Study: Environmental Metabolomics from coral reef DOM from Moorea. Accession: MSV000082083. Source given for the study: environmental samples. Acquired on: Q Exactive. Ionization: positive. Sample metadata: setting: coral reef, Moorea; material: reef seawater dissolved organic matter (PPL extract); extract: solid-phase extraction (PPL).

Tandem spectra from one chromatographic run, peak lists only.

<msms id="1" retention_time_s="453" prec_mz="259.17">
<mz>259.1699 187.1120 157.1015 185.1327 171.1171 145.1013 213.1638 199.1486 107.0856 241.1597</mz>
<ab>100 65 51 39 30 29 29 27 23 22</ab>
</msms>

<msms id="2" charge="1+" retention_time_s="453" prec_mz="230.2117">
<mz>177.1640 195.1746 97.1013 121.1013 95.0856 83.0858 135.1169 81.0701 212.2011 107.0857</mz>
<ab>100 55 50 47 45 40 32 32 30 25</ab>
</msms>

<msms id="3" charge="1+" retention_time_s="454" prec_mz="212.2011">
<mz>212.2015 177.1640 97.1013 195.1747 83.0858 95.0857 121.1013 135.1170 81.0701 114.0915</mz>
<ab>100 76 63 49 38 34 34 25 23 22</ab>
</msms>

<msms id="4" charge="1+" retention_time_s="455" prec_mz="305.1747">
<mz>305.1746 287.1644 185.1326 259.1694 227.1437 157.1015 245.1539 171.1171 159.1172 255.1378</mz>
<ab>100 47 25 25 24 23 22 22 21 20</ab>
</msms>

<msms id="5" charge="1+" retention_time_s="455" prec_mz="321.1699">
<mz>321.1682 303.1580 257.1532 243.1381 179.1068 107.0857 121.1013 133.1013 157.1015 275.1636</mz>
<ab>100 66 43 42 40 37 35 35 34 33</ab>
</msms>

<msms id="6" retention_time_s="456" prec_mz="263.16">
<mz>245.1538 203.1070 245.1169 185.0964 217.1233 157.1015 161.0963 189.0913 133.1013 119.0857</mz>
<ab>100 99 97 92 80 80 73 71 70 69</ab>
</msms>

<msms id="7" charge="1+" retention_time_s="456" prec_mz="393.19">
<mz>393.1895 375.1789 107.0856 157.1012 315.1591 145.1015 105.0701 133.1013 131.0858 119.0859</mz>
<ab>100 32 29 27 26 25 25 24 24 24</ab>
</msms>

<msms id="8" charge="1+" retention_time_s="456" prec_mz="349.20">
<mz>349.2005 331.1908 107.0857 119.0856 157.1015 159.1172 183.1166 131.0856 145.1014 313.1799</mz>
<ab>100 46 37 37 36 36 34 33 32 32</ab>
</msms>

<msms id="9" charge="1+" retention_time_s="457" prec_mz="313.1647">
<mz>281.1380 161.0963 221.1175 189.0912 147.0807 145.1013 207.1017 119.0856 133.1013 143.0857</mz>
<ab>100 90 86 66 47 34 30 29 24 24</ab>
</msms>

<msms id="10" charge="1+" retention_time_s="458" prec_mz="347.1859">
<mz>347.1852 329.1750 283.1694 301.1795 135.0807 157.1015 171.1172 107.0858 255.1381 311.1643</mz>
<ab>100 51 29 28 27 26 25 24 22 22</ab>
</msms>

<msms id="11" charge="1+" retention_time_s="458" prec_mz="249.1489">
<mz>95.0493 249.1485 111.0806 231.1383 232.0760 207.1384 189.1276 153.0914 107.0857 203.1434</mz>
<ab>100 56 14 11 11 10 10 9 9 7</ab>
</msms>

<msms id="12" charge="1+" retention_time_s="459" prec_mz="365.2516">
<mz>159.1171 157.1014 347.1856 145.1013 169.1011 107.0857 171.1170 119.0857 133.1013 93.0701</mz>
<ab>100 100 98 94 78 78 77 77 75 74</ab>
</msms>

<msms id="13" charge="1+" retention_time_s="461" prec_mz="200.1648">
<mz>81.0701 95.0857 147.1170 85.0650 165.1277 183.1382 123.1170 119.0857 105.0700 121.1013</mz>
<ab>100 100 63 53 45 22 16 15 14 13</ab>
</msms>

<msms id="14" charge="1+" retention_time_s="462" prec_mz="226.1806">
<mz>173.1328 95.0857 81.0702 107.0857 131.0857 93.0701 163.1484 226.1808 209.1541 121.1014</mz>
<ab>100 79 79 53 47 32 30 29 25 24</ab>
</msms>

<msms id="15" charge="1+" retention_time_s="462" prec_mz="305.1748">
<mz>305.1744 287.1645 245.1539 157.1016 145.1015 185.1328 171.1171 227.1432 259.1689 159.1173</mz>
<ab>100 60 35 32 31 30 30 27 27 26</ab>
</msms>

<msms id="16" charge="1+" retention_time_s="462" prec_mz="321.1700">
<mz>321.1690 303.1589 243.1382 119.0857 197.1327 225.1281 107.0857 215.1434 159.1172 157.1014</mz>
<ab>100 50 43 36 33 32 32 32 31 31</ab>
</msms>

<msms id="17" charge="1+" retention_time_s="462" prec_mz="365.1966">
<mz>365.1955 347.1856 157.1013 145.1013 107.0855 301.1797 109.1016 133.1014 287.1642 81.0701</mz>
<ab>100 60 52 50 48 48 47 44 43 43</ab>
</msms>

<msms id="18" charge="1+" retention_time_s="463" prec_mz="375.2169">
<mz>375.2165 357.1693 145.1015 107.0856 195.1173 157.1016 81.0701 297.1848 95.0857 93.0701</mz>
<ab>100 42 40 33 30 29 29 28 27 27</ab>
</msms>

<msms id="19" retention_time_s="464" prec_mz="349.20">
<mz>349.1998 331.1907 331.1538 313.1803 285.1488 107.0856 157.1012 119.0857 145.1013 243.1387</mz>
<ab>100 80 42 40 40 39 39 35 33 32</ab>
</msms>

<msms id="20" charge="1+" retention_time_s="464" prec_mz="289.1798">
<mz>229.1590 211.1485 169.1014 257.1538 289.1797 271.1693 239.1434 197.1328 213.1277 187.1121</mz>
<ab>100 83 35 32 28 26 26 20 19 18</ab>
</msms>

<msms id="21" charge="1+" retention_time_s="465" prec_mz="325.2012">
<mz>229.1591 211.1485 169.1013 125.0599 143.0705 239.1437 213.1278 257.1538 81.0702 119.0858</mz>
<ab>100 83 43 35 32 32 30 30 29 29</ab>
</msms>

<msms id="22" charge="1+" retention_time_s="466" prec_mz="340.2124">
<mz>255.1382 227.1435 273.1487 323.1851 305.1742 245.1539 287.1642 259.1692 145.1013 199.1485</mz>
<ab>100 92 84 72 58 54 53 47 42 40</ab>
</msms>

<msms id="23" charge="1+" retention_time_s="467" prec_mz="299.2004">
<mz>299.2008 157.1017 119.0858 161.0966 95.0856 145.1014 105.0700 81.0702 107.0855 197.1333</mz>
<ab>100 39 39 38 36 35 35 33 33 29</ab>
</msms>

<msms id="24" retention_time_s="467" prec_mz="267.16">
<mz>207.1382 235.1333 267.1595 217.1228 193.1227 97.0649 189.1275 123.0806 151.0756 151.1120</mz>
<ab>100 97 83 46 32 31 23 16 15 15</ab>
</msms>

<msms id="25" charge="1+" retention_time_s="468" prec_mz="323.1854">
<mz>227.1434 255.1382 145.1014 105.0700 185.1327 287.1642 157.1014 273.1486 163.1119 323.1851</mz>
<ab>100 98 93 74 70 58 57 55 53 52</ab>
</msms>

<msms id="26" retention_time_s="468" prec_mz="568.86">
<mz>161.0003 74.9999 162.9972 179.0105 192.1391 206.9035 204.9066 76.9970 87.0079 140.9335</mz>
<ab>100 52 15 14 8 7 6 6 5 5</ab>
</msms>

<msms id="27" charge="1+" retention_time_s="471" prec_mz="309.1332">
<mz>291.1230 231.1020 259.0968 217.0864 197.0810 263.1281 199.0757 309.1325 189.0914 277.1075</mz>
<ab>100 94 81 60 48 47 45 42 35 32</ab>
</msms>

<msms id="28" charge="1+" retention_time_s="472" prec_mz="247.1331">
<mz>247.1336 133.0650 159.0807 201.1275 105.0700 229.1225 173.0963 145.1014 131.0858 159.1170</mz>
<ab>100 77 63 56 51 50 36 35 28 27</ab>
</msms>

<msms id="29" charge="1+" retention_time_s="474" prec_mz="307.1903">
<mz>307.1899 289.1800 271.1697 107.0857 119.0856 229.1232 145.1013 159.1171 187.1121 247.1695</mz>
<ab>100 57 18 18 18 17 16 16 16 15</ab>
</msms>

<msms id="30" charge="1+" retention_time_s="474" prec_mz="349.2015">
<mz>349.2013 95.0857 331.1906 303.1956 285.1852 313.1799 119.0858 159.1172 243.1383 105.0700</mz>
<ab>100 52 48 47 45 44 43 41 40 40</ab>
</msms>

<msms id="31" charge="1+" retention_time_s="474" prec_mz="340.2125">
<mz>195.1018 151.0756 177.0912 123.0806 129.0911 89.0599 273.1486 105.0700 121.0649 305.1741</mz>
<ab>100 63 61 24 23 19 17 13 13 13</ab>
</msms>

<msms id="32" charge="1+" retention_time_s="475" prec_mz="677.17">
<mz>546.0968 615.1185 660.1401 643.1135 501.0750 431.0697 386.0483 361.0643 344.0375 642.1299</mz>
<ab>100 73 65 53 39 39 28 27 26 15</ab>
</msms>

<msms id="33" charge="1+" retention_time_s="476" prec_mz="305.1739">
<mz>305.1725 287.1642 227.1434 185.1327 259.1695 255.1382 145.1013 231.1022 199.1484 157.1015</mz>
<ab>100 12 11 10 7 7 7 7 6 6</ab>
</msms>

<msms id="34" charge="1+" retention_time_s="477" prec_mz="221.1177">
<mz>161.0964 189.0913 147.0806 133.1013 119.0857 221.1174 143.0858 105.0700 203.1069 145.1014</mz>
<ab>100 64 53 31 23 13 13 10 7 4</ab>
</msms>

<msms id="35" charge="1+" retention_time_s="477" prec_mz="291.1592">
<mz>291.1590 273.1487 145.1013 245.1539 157.1014 227.1433 185.1327 199.1485 159.1171 255.1382</mz>
<ab>100 67 55 49 46 35 35 31 31 31</ab>
</msms>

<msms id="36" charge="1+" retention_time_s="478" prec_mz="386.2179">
<mz>224.1650 206.1543 164.1072 294.1701 345.1682 103.0391 173.1326 337.1654 109.1014 171.1171</mz>
<ab>100 74 11 11 7 6 5 4 3 3</ab>
</msms>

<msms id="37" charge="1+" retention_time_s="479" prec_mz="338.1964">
<mz>225.1277 183.1171 197.1327 271.1329 243.1382 321.1699 253.1226 157.1014 105.0700 119.0857</mz>
<ab>100 84 78 73 64 57 55 44 39 39</ab>
</msms>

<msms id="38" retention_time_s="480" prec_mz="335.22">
<mz>257.1540 317.2115 145.1013 159.1171 215.1074 95.0857 173.0964 299.2007 229.1589 119.0857</mz>
<ab>100 84 74 64 62 60 59 59 58 57</ab>
</msms>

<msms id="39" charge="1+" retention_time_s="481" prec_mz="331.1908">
<mz>239.1434 331.1905 211.1485 169.1015 271.1693 183.1171 155.0857 197.0962 313.1797 209.1329</mz>
<ab>100 89 59 50 28 25 17 16 16 15</ab>
</msms>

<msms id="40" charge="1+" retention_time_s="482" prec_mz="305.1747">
<mz>305.1743 135.1170 153.1277 287.1637 157.1013 107.0857 145.1014 81.0702 185.1327 227.1435</mz>
<ab>100 58 39 34 33 32 29 28 27 27</ab>
</msms>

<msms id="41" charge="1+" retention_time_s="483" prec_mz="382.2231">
<mz>347.1859 365.1967 301.1794 273.1848 291.1953 319.1903 283.1693 195.1382 147.1169 217.1228</mz>
<ab>100 54 24 19 18 17 10 9 9 8</ab>
</msms>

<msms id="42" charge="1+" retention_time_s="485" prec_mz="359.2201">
<mz>359.2207 119.0857 145.1012 133.1016 107.0857 93.0700 157.1015 95.0857 169.1013 131.0857</mz>
<ab>100 19 15 14 14 14 14 13 13 13</ab>
</msms>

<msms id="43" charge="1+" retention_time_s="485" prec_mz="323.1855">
<mz>273.1483 245.1536 255.1379 227.1431 145.1012 209.1325 105.0699 169.1012 189.0909 199.1481</mz>
<ab>100 51 30 12 10 8 8 7 7 7</ab>
</msms>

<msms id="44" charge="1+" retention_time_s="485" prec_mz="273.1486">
<mz>273.1487 255.1382 145.1013 227.1434 169.1014 157.1014 143.0857 209.1328 105.0700 189.0912</mz>
<ab>100 36 22 19 16 15 15 15 15 13</ab>
</msms>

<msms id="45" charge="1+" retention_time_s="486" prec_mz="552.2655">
<mz>155.0705 87.0443 173.0813 259.1178 241.1074 345.1551 277.1281 191.0914 363.1651 105.0548</mz>
<ab>100 33 26 25 11 11 9 9 7 7</ab>
</msms>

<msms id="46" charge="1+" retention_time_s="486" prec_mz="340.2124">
<mz>273.1486 245.1538 255.1382 305.1746 291.1590 227.1433 323.1855 145.1013 209.1328 211.1483</mz>
<ab>100 33 21 15 10 6 5 4 4 4</ab>
</msms>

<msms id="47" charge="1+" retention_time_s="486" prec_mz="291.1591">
<mz>273.1487 245.1539 255.1382 145.1014 227.1434 291.1588 105.0700 157.1014 231.1382 199.1484</mz>
<ab>100 81 27 18 17 15 12 12 11 11</ab>
</msms>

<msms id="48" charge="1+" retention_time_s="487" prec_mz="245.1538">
<mz>245.1541 159.1170 157.1015 143.0858 171.1168 199.1479 185.1324 145.1013 199.1120 185.0963</mz>
<ab>100 20 20 16 15 15 14 13 13 12</ab>
</msms>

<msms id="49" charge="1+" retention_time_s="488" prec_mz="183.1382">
<mz>93.0700 125.0962 133.1013 151.1119 105.0700 91.0543 123.1169 107.0856 81.0701 183.1381</mz>
<ab>100 74 57 22 9 7 6 6 4 4</ab>
</msms>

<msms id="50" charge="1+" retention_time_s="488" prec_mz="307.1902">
<mz>307.1894 171.1170 145.1014 257.1535 157.1014 289.1797 229.1591 119.0857 211.1483 275.1641</mz>
<ab>100 34 32 31 29 28 28 27 26 26</ab>
</msms>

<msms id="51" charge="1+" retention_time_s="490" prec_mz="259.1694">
<mz>259.1696 145.1014 159.1171 199.1488 241.1595 157.1015 171.1171 213.1643 131.0857 143.0706</mz>
<ab>100 93 44 43 37 35 22 21 17 16</ab>
</msms>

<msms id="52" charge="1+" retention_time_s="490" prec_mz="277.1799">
<mz>259.1694 145.1013 277.1795 241.1589 213.1640 159.1170 157.1014 107.0856 121.1013 81.0702</mz>
<ab>100 59 53 46 45 37 35 33 30 27</ab>
</msms>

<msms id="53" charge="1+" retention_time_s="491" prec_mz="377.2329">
<mz>247.1695 317.2112 299.2002 229.1590 105.0700 145.1014 119.0857 133.1014 219.1383 177.0912</mz>
<ab>100 96 76 57 47 39 30 28 25 25</ab>
</msms>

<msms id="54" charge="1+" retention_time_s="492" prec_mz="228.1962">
<mz>95.0856 175.1484 109.1013 81.0701 83.0857 97.1013 193.1589 133.1013 119.0857 147.1170</mz>
<ab>100 71 64 42 38 27 27 23 19 14</ab>
</msms>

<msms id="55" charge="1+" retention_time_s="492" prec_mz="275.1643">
<mz>257.1538 275.1642 197.1327 229.1590 145.1014 211.1485 131.0857 215.1433 177.0913 133.1013</mz>
<ab>100 67 52 46 35 32 29 27 26 25</ab>
</msms>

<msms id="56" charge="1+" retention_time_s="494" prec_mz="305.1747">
<mz>305.1740 273.1485 287.1643 227.1435 245.1538 157.1014 159.1170 171.1172 119.0856 131.0857</mz>
<ab>100 41 40 35 29 29 26 26 25 24</ab>
</msms>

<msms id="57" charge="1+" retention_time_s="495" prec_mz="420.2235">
<mz>403.1972 173.0812 111.0442 155.0705 217.1075 169.0862 129.0548 83.0494 101.0599 213.1122</mz>
<ab>100 49 46 42 37 17 12 8 7 6</ab>
</msms>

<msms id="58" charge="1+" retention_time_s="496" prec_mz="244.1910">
<mz>212.1646 149.1326 166.1591 167.1431 83.0857 81.0700 93.0699 159.1169 107.0855 194.1540</mz>
<ab>100 31 23 15 9 8 7 7 6 6</ab>
</msms>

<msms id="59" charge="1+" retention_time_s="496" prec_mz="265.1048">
<mz>265.1048 205.1227 159.1172 219.1386 145.1014 247.1327 187.1122 233.1539 107.0856 247.1694</mz>
<ab>100 10 9 8 8 8 8 8 8 7</ab>
</msms>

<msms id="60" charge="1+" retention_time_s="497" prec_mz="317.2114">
<mz>207.1019 317.2113 147.1170 81.0701 109.1013 133.1013 105.0700 299.2025 119.0857 243.1381</mz>
<ab>100 29 26 23 22 22 21 20 20 17</ab>
</msms>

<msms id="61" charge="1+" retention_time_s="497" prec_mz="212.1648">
<mz>212.1650 166.1593 149.1328 83.0858 81.0702 93.0701 107.0857 167.1433 184.1699 121.1014</mz>
<ab>100 88 64 32 27 25 23 20 14 13</ab>
</msms>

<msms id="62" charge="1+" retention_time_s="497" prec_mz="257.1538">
<mz>257.1534 95.0857 81.0702 105.0701 147.1170 119.0857 85.0650 91.0543 145.1013 211.1486</mz>
<ab>100 86 84 39 35 27 25 25 22 20</ab>
</msms>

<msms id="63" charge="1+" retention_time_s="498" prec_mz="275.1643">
<mz>257.1538 275.1642 105.0700 145.1013 177.0912 119.0857 157.1014 211.1484 201.0912 133.1013</mz>
<ab>100 64 31 28 20 19 19 17 16 13</ab>
</msms>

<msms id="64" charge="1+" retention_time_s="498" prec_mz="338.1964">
<mz>123.0441 289.1433 175.0755 257.1748 95.0492 127.0754 109.0649 155.0704 261.1486 321.1698</mz>
<ab>100 76 47 41 34 34 29 27 26 23</ab>
</msms>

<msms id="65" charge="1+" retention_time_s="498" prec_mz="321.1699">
<mz>123.0441 175.0756 95.0492 109.0649 127.0755 119.0856 289.1436 147.0806 261.1487 141.0547</mz>
<ab>100 44 37 34 33 29 28 25 24 23</ab>
</msms>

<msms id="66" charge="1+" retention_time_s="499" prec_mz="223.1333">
<mz>163.1120 145.1014 191.1069 121.1014 223.1333 107.0857 173.0963 163.0580 149.0965 119.0857</mz>
<ab>100 48 37 32 28 26 21 18 17 16</ab>
</msms>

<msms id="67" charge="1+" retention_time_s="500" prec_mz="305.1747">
<mz>305.1742 273.1487 255.1383 287.1643 227.1435 159.1170 119.0858 185.1326 81.0702 157.1014</mz>
<ab>100 46 40 37 36 35 34 29 28 28</ab>
</msms>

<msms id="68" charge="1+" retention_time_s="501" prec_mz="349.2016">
<mz>313.1794 285.1845 349.1986 145.1013 105.0700 331.1911 119.0857 95.0857 107.0856 171.1169</mz>
<ab>100 56 51 44 43 42 38 37 34 34</ab>
</msms>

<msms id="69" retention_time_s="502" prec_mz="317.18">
<mz>299.2004 81.0701 109.1014 119.0857 197.1327 171.1172 105.0700 145.1014 157.1014 107.0857</mz>
<ab>100 79 77 73 63 61 61 60 59 58</ab>
</msms>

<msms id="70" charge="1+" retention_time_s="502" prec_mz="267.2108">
<mz>211.1487 157.1014 119.0859 105.0701 145.1014 147.1171 171.1170 185.1328 159.1171 107.0857</mz>
<ab>100 96 83 72 70 67 66 64 64 62</ab>
</msms>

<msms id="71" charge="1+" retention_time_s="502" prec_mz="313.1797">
<mz>313.1799 295.1693 267.1745 145.1013 105.0700 119.0856 171.1170 95.0857 143.0858 217.1227</mz>
<ab>100 30 30 23 20 17 16 13 13 13</ab>
</msms>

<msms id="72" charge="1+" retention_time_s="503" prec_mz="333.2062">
<mz>315.1956 333.2059 273.1851 171.1169 145.1014 217.1229 105.0700 119.0857 107.0857 109.1014</mz>
<ab>100 87 85 63 59 56 55 51 50 47</ab>
</msms>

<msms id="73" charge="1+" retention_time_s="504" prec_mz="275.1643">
<mz>159.1171 275.1642 187.1483 107.0857 215.1434 157.1014 119.0857 197.1327 257.1537 145.1013</mz>
<ab>100 68 49 48 47 42 41 40 33 29</ab>
</msms>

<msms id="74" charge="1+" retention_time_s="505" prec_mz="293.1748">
<mz>159.1171 107.0857 275.1645 157.1015 215.1435 293.1747 133.1013 197.1328 187.1484 125.0599</mz>
<ab>100 82 75 71 67 64 58 53 51 46</ab>
</msms>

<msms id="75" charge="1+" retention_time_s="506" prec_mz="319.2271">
<mz>245.1537 145.1013 233.1537 105.0700 319.2271 301.2163 119.0857 133.1013 219.1383 301.1796</mz>
<ab>100 78 66 64 62 61 53 50 45 44</ab>
</msms>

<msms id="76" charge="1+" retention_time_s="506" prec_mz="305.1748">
<mz>305.1742 273.1487 255.1384 227.1433 287.1645 245.1539 145.1015 213.1277 157.1015 185.1328</mz>
<ab>100 84 61 58 53 51 35 34 34 33</ab>
</msms>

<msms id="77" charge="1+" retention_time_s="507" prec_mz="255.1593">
<mz>195.1382 109.1013 139.0755 149.1327 151.1483 255.1594 167.1432 137.0962 95.0856 125.0962</mz>
<ab>100 15 12 11 10 9 8 6 5 4</ab>
</msms>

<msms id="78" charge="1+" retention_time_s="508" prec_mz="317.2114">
<mz>207.1019 317.2113 299.2000 133.1013 243.1384 105.0701 145.1013 119.0858 111.1170 151.0392</mz>
<ab>100 29 21 18 18 18 17 16 15 13</ab>
</msms>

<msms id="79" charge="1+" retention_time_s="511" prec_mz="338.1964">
<mz>165.0913 127.0755 155.0704 123.0442 147.0806 119.0857 193.0861 85.0650 211.0966 95.0493</mz>
<ab>100 56 55 45 37 34 33 24 20 19</ab>
</msms>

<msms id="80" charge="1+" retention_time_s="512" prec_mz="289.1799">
<mz>197.1327 289.1796 211.1484 169.1014 271.1695 161.0963 157.1014 171.1171 229.1588 239.1440</mz>
<ab>100 77 62 39 35 28 28 27 27 26</ab>
</msms>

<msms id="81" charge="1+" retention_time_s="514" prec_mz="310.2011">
<mz>293.1746 275.1643 229.1590 257.1537 201.1639 211.1483 217.1590 81.0701 145.1013 119.0857</mz>
<ab>100 46 43 34 33 28 21 18 18 17</ab>
</msms>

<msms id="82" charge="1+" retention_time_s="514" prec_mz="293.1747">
<mz>229.1589 145.1013 201.1640 275.1642 293.1750 211.1485 107.0856 119.0857 105.0700 81.0701</mz>
<ab>100 93 84 78 76 72 71 68 66 65</ab>
</msms>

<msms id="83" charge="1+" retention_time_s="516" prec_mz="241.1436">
<mz>227.1281 163.1120 135.1169 145.1013 95.0857 181.1225 107.0856 121.1013 93.0700 81.0701</mz>
<ab>100 66 40 20 18 14 14 13 12 8</ab>
</msms>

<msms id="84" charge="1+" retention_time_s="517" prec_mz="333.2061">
<mz>333.2057 315.1955 107.0857 145.1013 157.1014 297.1851 159.1170 171.1170 109.1013 315.1581</mz>
<ab>100 61 44 44 42 36 34 34 33 32</ab>
</msms>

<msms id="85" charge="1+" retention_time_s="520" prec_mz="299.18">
<mz>299.1828 189.1276 157.1013 281.1899 171.1170 217.1228 197.1328 81.0701 119.0856 109.1013</mz>
<ab>100 31 26 23 23 22 21 19 19 18</ab>
</msms>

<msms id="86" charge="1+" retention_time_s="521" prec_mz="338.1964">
<mz>321.1700 271.1329 225.1277 243.1381 197.1326 183.1170 157.1014 253.1225 303.1597 289.1436</mz>
<ab>100 93 85 83 63 50 48 47 43 35</ab>
</msms>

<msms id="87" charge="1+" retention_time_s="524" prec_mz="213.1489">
<mz>127.0756 195.1382 213.1486 139.0755 135.1169 121.1013 81.0701 83.0857 153.1277 109.0650</mz>
<ab>100 53 14 13 7 6 6 6 5 5</ab>
</msms>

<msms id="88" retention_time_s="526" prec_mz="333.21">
<mz>333.2055 315.1951 83.0494 107.0857 157.1015 109.1012 145.1014 95.0857 119.0858 159.1171</mz>
<ab>100 79 73 65 57 55 54 51 51 51</ab>
</msms>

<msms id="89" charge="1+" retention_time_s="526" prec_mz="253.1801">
<mz>85.0650 203.1434 93.0701 221.1540 145.1013 113.0598 119.0857 127.0755 95.0493 121.1013</mz>
<ab>100 48 47 46 46 45 43 39 39 38</ab>
</msms>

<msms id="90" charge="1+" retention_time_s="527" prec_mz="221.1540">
<mz>85.0651 93.0701 221.1548 203.1435 113.0599 185.1329 105.0701 161.1328 177.1277 147.1171</mz>
<ab>100 75 70 41 36 33 31 28 27 27</ab>
</msms>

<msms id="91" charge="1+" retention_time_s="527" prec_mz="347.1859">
<mz>255.1384 347.1847 197.0965 229.1227 287.1647 169.1014 213.1277 211.1124 145.1013 157.1015</mz>
<ab>100 80 70 65 54 52 49 49 37 36</ab>
</msms>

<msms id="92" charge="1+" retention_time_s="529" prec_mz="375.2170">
<mz>375.2164 83.0494 171.1172 143.0858 145.1016 157.1014 201.1278 197.1327 195.1171 199.1122</mz>
<ab>100 81 74 47 43 42 42 38 38 37</ab>
</msms>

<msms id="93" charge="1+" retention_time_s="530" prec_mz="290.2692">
<mz>242.2482 122.0814 88.0760 118.0864 95.0857 109.1015 107.0854 272.1709 81.0701 241.1447</mz>
<ab>100 20 19 10 7 7 6 6 6 6</ab>
</msms>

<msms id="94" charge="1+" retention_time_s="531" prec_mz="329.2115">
<mz>329.2118 217.1228 279.1746 311.2007 223.1126 237.1282 203.1069 209.1332 311.1642 195.1172</mz>
<ab>100 100 83 57 39 30 25 23 21 20</ab>
</msms>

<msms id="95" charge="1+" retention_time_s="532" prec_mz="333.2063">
<mz>333.2054 315.1954 145.1015 107.0856 109.1014 119.0858 157.1015 159.1171 105.0700 81.0702</mz>
<ab>100 69 53 47 46 45 44 43 42 41</ab>
</msms>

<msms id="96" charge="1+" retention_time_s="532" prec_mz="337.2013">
<mz>337.2006 227.1434 185.1330 157.1014 319.1905 119.0858 107.0856 131.0858 145.1015 199.1483</mz>
<ab>100 44 36 34 34 32 31 30 29 28</ab>
</msms>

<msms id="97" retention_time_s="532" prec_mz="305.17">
<mz>305.1738 227.1435 287.1644 287.2012 145.1013 273.1490 255.1381 185.1325 157.1015 119.0858</mz>
<ab>100 74 59 58 55 51 46 46 45 44</ab>
</msms>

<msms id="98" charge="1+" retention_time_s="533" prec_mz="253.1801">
<mz>127.0756 95.0493 121.1014 193.1227 107.0857 119.0858 203.1436 95.0857 221.1540 133.1013</mz>
<ab>100 84 18 16 13 12 12 12 11 11</ab>
</msms>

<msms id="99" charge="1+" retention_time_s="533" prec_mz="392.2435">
<mz>125.0963 195.1172 211.1486 109.0649 185.1327 279.1750 213.1280 169.1013 357.2065 157.1015</mz>
<ab>100 66 65 51 51 50 49 45 42 41</ab>
</msms>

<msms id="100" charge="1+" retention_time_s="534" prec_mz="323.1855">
<mz>273.1487 177.0912 227.1434 323.1848 245.1539 255.1381 145.1013 287.1645 107.0857 185.1326</mz>
<ab>100 94 81 77 73 64 62 62 62 60</ab>
</msms>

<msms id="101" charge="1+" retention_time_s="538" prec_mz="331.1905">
<mz>331.1898 109.1014 313.1799 145.1014 159.0809 183.1171 169.1014 157.1016 171.1171 131.0857</mz>
<ab>100 33 29 21 20 20 19 18 18 17</ab>
</msms>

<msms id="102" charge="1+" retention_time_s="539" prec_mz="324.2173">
<mz>197.1327 213.1277 229.1590 211.1485 289.1799 195.1171 239.1432 115.0755 233.1539 215.1435</mz>
<ab>100 27 24 22 22 19 17 15 15 12</ab>
</msms>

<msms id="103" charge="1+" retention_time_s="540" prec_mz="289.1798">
<mz>197.1328 289.1797 271.1693 229.1593 213.1277 211.1485 149.0600 239.1436 195.1171 169.1014</mz>
<ab>100 78 29 28 27 27 23 20 17 15</ab>
</msms>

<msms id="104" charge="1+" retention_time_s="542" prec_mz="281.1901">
<mz>281.1897 263.1808 197.1328 253.1955 221.1340 171.1171 207.1176 183.1171 239.1797 195.1171</mz>
<ab>100 49 37 28 28 23 23 21 19 18</ab>
</msms>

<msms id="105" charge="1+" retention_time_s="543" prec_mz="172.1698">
<mz>172.1699 88.0759 102.0915 109.1014 116.1071 95.0857 155.1069 83.0856 81.0699 100.0757</mz>
<ab>100 20 11 11 3 1 1 1 1 1</ab>
</msms>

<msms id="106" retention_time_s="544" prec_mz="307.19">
<mz>307.1893 289.1799 157.1014 275.1642 95.0856 197.1329 107.0856 145.1013 81.0701 229.1591</mz>
<ab>100 89 74 67 62 58 55 54 51 50</ab>
</msms>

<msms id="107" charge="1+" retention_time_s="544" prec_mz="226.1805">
<mz>226.1805 180.1748 163.1483 81.0701 95.0856 83.0857 107.0856 121.1013 97.1013 181.1588</mz>
<ab>100 83 39 30 26 26 22 19 18 13</ab>
</msms>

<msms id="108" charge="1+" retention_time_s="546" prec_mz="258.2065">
<mz>226.1806 180.1749 163.1483 181.1589 81.0701 173.1327 107.0856 95.0856 83.0857 208.1698</mz>
<ab>100 25 23 11 10 9 9 9 9 8</ab>
</msms>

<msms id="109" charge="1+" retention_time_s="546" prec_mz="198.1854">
<mz>198.1855 163.1485 83.0858 181.1590 97.1013 107.0858 81.0702 121.1013 114.0915 111.0806</mz>
<ab>100 90 65 54 52 31 31 25 22 22</ab>
</msms>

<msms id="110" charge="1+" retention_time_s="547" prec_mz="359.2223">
<mz>109.1014 81.0702 157.1015 105.0701 145.1014 197.1328 95.0857 119.0857 143.0857 159.1171</mz>
<ab>100 49 39 32 31 30 30 29 28 27</ab>
</msms>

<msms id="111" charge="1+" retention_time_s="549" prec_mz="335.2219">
<mz>299.2003 185.1326 145.1013 317.2113 159.1171 133.1013 95.0856 107.0856 157.1015 119.0857</mz>
<ab>100 84 78 64 57 54 52 51 50 49</ab>
</msms>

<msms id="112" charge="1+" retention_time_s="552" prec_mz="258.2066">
<mz>226.1806 180.1749 163.1484 181.1589 81.0702 173.1328 107.0857 95.0857 83.0858 121.1013</mz>
<ab>100 23 22 10 10 9 8 8 7 7</ab>
</msms>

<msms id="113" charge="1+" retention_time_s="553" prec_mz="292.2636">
<mz>247.2059 292.2643 163.1119 191.1432 149.0963 177.1274 135.0806 95.0857 109.1013 135.1170</mz>
<ab>100 64 63 12 8 5 5 4 3 3</ab>
</msms>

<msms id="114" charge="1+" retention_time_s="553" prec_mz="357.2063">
<mz>357.2048 297.1850 121.1013 251.1796 195.1170 209.1330 157.1014 279.1748 119.0858 197.1327</mz>
<ab>100 28 20 20 19 14 14 13 12 12</ab>
</msms>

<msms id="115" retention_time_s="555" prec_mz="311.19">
<mz>209.1175 237.1125 255.1229 153.0549 293.1750 191.1069 311.1860 111.0442 181.0496 181.1224</mz>
<ab>100 84 16 9 8 5 5 5 5 3</ab>
</msms>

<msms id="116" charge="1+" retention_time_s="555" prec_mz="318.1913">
<mz>113.0598 183.1745</mz>
<ab>100 11</ab>
</msms>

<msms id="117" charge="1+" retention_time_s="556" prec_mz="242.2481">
<mz>242.2480 227.2247 86.0602 87.0680 102.0914 198.2218 95.0856 192.1828 109.1013 182.1903</mz>
<ab>100 37 17 12 2 1 1 1 1 1</ab>
</msms>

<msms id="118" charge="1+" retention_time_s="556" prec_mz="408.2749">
<mz>109.1013 197.1327 253.1952 271.2057 281.1899 299.2004 185.1326 145.1013 131.0856 183.1170</mz>
<ab>100 60 57 49 49 47 37 35 33 32</ab>
</msms>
